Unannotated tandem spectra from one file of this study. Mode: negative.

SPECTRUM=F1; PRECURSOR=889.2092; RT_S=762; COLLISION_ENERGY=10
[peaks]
- 889.2079:1.00
- 605.1164:0.01
- 283.0809:0.02
$$$$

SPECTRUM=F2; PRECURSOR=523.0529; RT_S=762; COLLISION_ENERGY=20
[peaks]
- 444.0986:0.17
- 443.0952:1.00
- 385.0203:0.07
- 283.0815:0.15
- 238.9622:0.26
- 217.0165:0.08
- 216.9802:0.58
- 137.0232:0.25
$$$$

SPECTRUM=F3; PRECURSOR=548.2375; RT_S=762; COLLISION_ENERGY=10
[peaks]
- 548.2363:1.00
$$$$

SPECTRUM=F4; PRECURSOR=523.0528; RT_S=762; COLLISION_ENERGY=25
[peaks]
- 444.0990:0.14
- 443.0953:0.85
- 385.0203:0.07
- 284.0849:0.05
- 283.0815:0.49
- 238.9622:0.38
- 217.9833:0.04
- 217.0165:0.15
- 216.9803:0.73
- 212.9827:0.05
- 175.0237:0.05
- 138.0266:0.05
- 137.0232:1.00
- 113.0232:0.11
$$$$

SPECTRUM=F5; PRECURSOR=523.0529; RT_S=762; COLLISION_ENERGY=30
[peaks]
- 443.0952:0.17
- 283.0815:0.31
- 238.9622:0.17
- 217.0166:0.09
- 216.9802:0.47
- 212.9829:0.07
- 175.0237:0.04
- 172.9903:0.05
- 138.0266:0.05
- 137.0232:1.00
- 113.0232:0.13
$$$$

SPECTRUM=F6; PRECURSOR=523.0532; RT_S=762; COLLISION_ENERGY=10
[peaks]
- 523.0522:0.24
- 444.0989:0.17
- 443.0955:1.00
- 385.0206:0.11
- 238.9625:0.17
- 216.9806:0.27
$$$$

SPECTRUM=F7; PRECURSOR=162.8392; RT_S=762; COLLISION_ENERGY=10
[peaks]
- 162.8391:1.00
- 119.0501:0.01
- 118.9926:0.02
$$$$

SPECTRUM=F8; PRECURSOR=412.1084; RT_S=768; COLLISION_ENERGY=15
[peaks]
- 412.1073:1.00
- 366.9441:0.01
- 344.1432:0.01
- 237.0769:0.01
- 228.0098:0.01
- 175.0245:0.01
- 113.0242:0.01
$$$$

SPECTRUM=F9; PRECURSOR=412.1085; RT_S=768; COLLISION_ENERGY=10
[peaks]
- 412.1074:1.00
$$$$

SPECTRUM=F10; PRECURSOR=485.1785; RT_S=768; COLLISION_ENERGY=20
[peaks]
- 485.1772:1.00
- 427.2186:0.38
- 309.0440:0.03
- 113.0242:0.02
$$$$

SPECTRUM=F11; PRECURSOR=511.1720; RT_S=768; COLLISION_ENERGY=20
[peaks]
- 511.1713:1.00
- 467.1454:0.01
- 465.1663:0.01
- 427.2187:0.15
- 423.1188:0.12
- 379.0921:0.02
- 335.0660:0.02
- 291.0396:0.01
- 247.0136:0.02
- 202.9874:0.06
- 193.0351:0.01
- 189.0767:0.01
- 175.0245:0.01
- 145.0502:0.01
- 113.0242:0.02
$$$$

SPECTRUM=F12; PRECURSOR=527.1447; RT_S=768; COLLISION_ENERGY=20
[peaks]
- 527.1445:0.36
- 483.1537:1.00
$$$$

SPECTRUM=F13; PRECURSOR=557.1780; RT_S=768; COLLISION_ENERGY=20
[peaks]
- 511.1710:1.00
- 423.1189:0.04
$$$$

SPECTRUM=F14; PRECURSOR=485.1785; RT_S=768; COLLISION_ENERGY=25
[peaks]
- 485.1773:0.38
- 427.2187:1.00
$$$$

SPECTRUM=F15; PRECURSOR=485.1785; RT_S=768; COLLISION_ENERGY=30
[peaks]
- 485.1769:0.05
- 427.2187:1.00
$$$$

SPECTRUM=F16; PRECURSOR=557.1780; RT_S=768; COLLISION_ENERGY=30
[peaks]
- 511.1712:1.00
- 467.1453:0.07
- 423.1187:0.37
- 379.0924:0.10
- 335.0662:0.12
- 291.0404:0.05
- 247.0138:0.11
- 202.9874:0.33
- 189.0767:0.06
- 158.9610:0.06
- 145.0505:0.04
$$$$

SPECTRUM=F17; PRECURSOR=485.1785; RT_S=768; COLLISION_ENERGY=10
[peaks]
- 485.1773:1.00
$$$$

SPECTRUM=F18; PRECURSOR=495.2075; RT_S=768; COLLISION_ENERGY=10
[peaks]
- 495.2062:1.00
- 427.2187:0.19
$$$$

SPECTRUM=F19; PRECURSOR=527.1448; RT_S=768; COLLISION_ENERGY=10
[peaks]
- 527.1438:1.00
- 483.1536:0.05
$$$$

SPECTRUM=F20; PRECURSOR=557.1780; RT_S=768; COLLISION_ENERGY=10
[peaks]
- 557.1767:0.76
- 511.1711:1.00
$$$$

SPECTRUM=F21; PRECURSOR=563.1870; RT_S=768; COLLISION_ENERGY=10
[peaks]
- 563.1845:0.30
- 541.6920:0.49
- 541.1905:1.00
- 532.1853:0.08
$$$$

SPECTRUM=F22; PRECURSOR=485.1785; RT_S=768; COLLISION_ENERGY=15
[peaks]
- 485.1773:1.00
- 427.2186:0.05
- 309.0438:0.01
- 193.0351:0.01
- 175.0245:0.01
$$$$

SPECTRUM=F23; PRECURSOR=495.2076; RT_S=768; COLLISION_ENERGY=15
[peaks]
- 495.2063:0.75
- 427.2188:1.00
$$$$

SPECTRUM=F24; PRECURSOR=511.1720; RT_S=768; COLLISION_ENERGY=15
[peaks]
- 511.1715:1.00
- 427.2187:0.11
- 423.1189:0.03
- 379.0920:0.01
- 202.9872:0.01
- 175.0243:0.01
- 113.0238:0.01
$$$$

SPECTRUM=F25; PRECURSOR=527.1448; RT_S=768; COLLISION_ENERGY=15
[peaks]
- 527.1439:1.00
- 483.1538:0.48
$$$$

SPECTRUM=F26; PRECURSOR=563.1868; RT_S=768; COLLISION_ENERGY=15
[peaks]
- 541.6920:0.48
- 541.1905:1.00
- 532.6869:0.16
- 532.1853:0.35
- 523.1789:0.04
$$$$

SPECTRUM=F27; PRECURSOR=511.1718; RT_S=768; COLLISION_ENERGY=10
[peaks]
- 511.1716:1.00
- 427.2185:0.06
- 423.1183:0.01
$$$$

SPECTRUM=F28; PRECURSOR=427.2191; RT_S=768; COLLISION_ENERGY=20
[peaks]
- 427.2188:1.00
- 175.0244:0.01
- 113.0238:0.01
- 101.0238:0.01
$$$$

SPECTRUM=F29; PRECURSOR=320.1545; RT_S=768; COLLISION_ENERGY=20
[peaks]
- 320.1539:1.00
- 199.0973:0.01
- 191.0746:0.02
- 174.9560:0.04
- 157.0867:0.01
- 128.0352:0.01
- 120.0124:0.01
$$$$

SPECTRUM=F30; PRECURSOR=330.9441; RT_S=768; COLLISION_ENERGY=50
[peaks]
- 250.9867:0.10
- 250.9202:0.07
- 240.9481:0.21
- 222.9917:0.21
- 206.9969:0.15
- 205.9889:0.12
- 194.9968:0.21
- 179.0018:0.31
- 172.8848:0.07
- 167.0018:0.12
- 164.9167:0.46
- 160.9909:0.09
- 136.9217:0.79
- 126.9040:0.15
- 121.0285:1.00
- 118.9652:0.21
- 93.0336:0.10
- 79.9564:0.10
$$$$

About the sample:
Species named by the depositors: Homo sapiens
Data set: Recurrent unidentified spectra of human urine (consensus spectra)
